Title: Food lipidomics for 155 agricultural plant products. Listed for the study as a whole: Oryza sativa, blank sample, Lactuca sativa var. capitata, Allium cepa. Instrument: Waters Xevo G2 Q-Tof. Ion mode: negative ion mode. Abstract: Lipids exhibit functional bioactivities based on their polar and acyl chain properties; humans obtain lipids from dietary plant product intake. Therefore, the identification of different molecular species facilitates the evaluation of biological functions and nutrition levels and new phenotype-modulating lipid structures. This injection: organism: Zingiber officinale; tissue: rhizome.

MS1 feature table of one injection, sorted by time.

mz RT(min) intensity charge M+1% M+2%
219.846 1.54 9.9e2 - - -
329.176 1.54 3.4e3 - - -
430.293 1.55 1.1e3 - - -
346.215 1.56 8.8e2 - - -
330.179 1.57 9.6e2 - - -
457.305 1.60 8.8e2 - - -
423.253 1.60 2.1e3 - - -
564.332 1.60 1.4e3 - - -
195.810 1.61 8.7e2 - - -
564.323 1.61 1.5e3 - - -
299.164 1.62 1.7e3 - - -
319.190 1.63 1.0e3 - - -
370.237 1.63 2.4e3 1 31 -
257.230 1.64 9.6e2 - - -
319.227 1.65 7.2e3 1 23 3
257.226 1.65 1.3e3 - - -
476.283 1.65 3.1e3 1 39 19
462.266 1.65 1.3e3 - - -
639.118 1.65 8.7e2 - - -
635.359 1.69 1.5e3 - - -
317.175 1.72 1.7e4 1 21 -
430.294 1.72 4.6e3 1 39 12
180.839 1.73 1.1e3 - - -
478.014 1.73 8.9e2 - - -
167.104 1.73 8.9e2 - - -
149.060 1.73 3.3e3 - - -
317.211 1.74 8.5e3 1 23 -
633.344 1.77 2.4e3 1 62 -
663.356 1.78 9.1e2 - - -
531.322 1.80 4.3e3 1 40 -
339.199 1.80 1.6e3 - - -
287.164 1.81 2.1e3 - - -
485.282 1.82 3.3e4 1 32 6
370.237 1.82 1.7e3 - - -
568.364 1.82 1.5e3 1 53 -
487.297 1.82 1.4e3 - - -
425.269 1.87 1.3e3 - - -
651.374 1.87 9.5e2 - - -
430.243 1.88 2.3e3 - - -
372.249 1.88 9.7e2 - - -
431.241 1.90 1.0e3 - - -
384.252 1.90 9.5e2 - - -
416.280 1.90 9.2e2 - - -
476.284 1.91 2.5e3 1 28 -
343.193 1.91 1.2e3 - - -
972.570 1.91 9.0e2 - - -
540.332 1.93 1.7e3 - - -
605.151 1.94 1.4e3 1 36 71
452.275 1.94 1.3e3 - - -
444.312 1.96 2.3e4 1 32 -
677.367 1.96 2.2e3 1 48 -
507.310 1.96 1.1e3 1 36 -
444.310 1.97 1.4e4 - - -
430.294 1.97 4.4e3 1 39 -
531.322 1.97 3.1e3 1 37 -
609.381 1.97 9.6e2 - - -
492.309 2.00 2.3e3 1 42 -
197.806 2.01 8.7e2 - - -
545.337 2.02 1.1e3 - - -
315.196 2.06 9.0e2 - - -
318.215 2.07 3.7e3 1 24 -
293.175 2.09 2.2e3 - - -
486.283 2.09 2.1e3 - - -
446.273 2.11 2.9e3 - - -
648.374 2.11 2.0e3 - - -
458.327 2.13 1.2e4 1 33 -
347.221 2.13 3.3e3 1 29 -
649.375 2.13 2.4e3 - - -
447.272 2.13 1.6e3 - - -
676.404 2.13 1.2e3 - - -
621.168 2.13 1.1e3 - - -
100.933 2.15 2.0e3 - - -
398.270 2.17 1.7e4 1 31 -
610.372 2.17 8.7e3 - - -
487.293 2.17 2.5e3 1 42 -
550.350 2.17 9.4e2 - - -
612.392 2.17 8.7e2 - - -
444.312 2.20 1.3e4 1 30 -
493.296 2.20 3.1e3 1 41 -
345.206 2.24 1.0e5 1 25 3
149.060 2.24 1.1e4 1 17 -
674.391 2.24 6.5e3 1 46 -
195.139 2.24 4.2e3 - - -
134.037 2.24 1.9e3 - - -
506.048 2.24 1.8e3 - - -
650.374 2.24 1.1e3 - - -
400.284 2.24 1.0e3 - - -
508.045 2.27 1.6e3 - - -
472.341 2.27 1.4e3 1 26 -
446.272 2.32 1.2e3 - - -
197.806 2.32 9.0e2 - - -
301.217 2.33 1.4e3 - - -
315.195 2.34 1.3e4 1 23 -
676.405 2.34 1.3e3 1 34 -
119.048 2.34 1.2e3 - - -
458.327 2.36 8.1e3 1 34 -
412.284 2.38 1.0e4 1 32 -
458.322 2.38 8.1e3 1 34 -
398.268 2.38 6.3e3 - - -
692.446 2.42 2.3e3 1 65 -
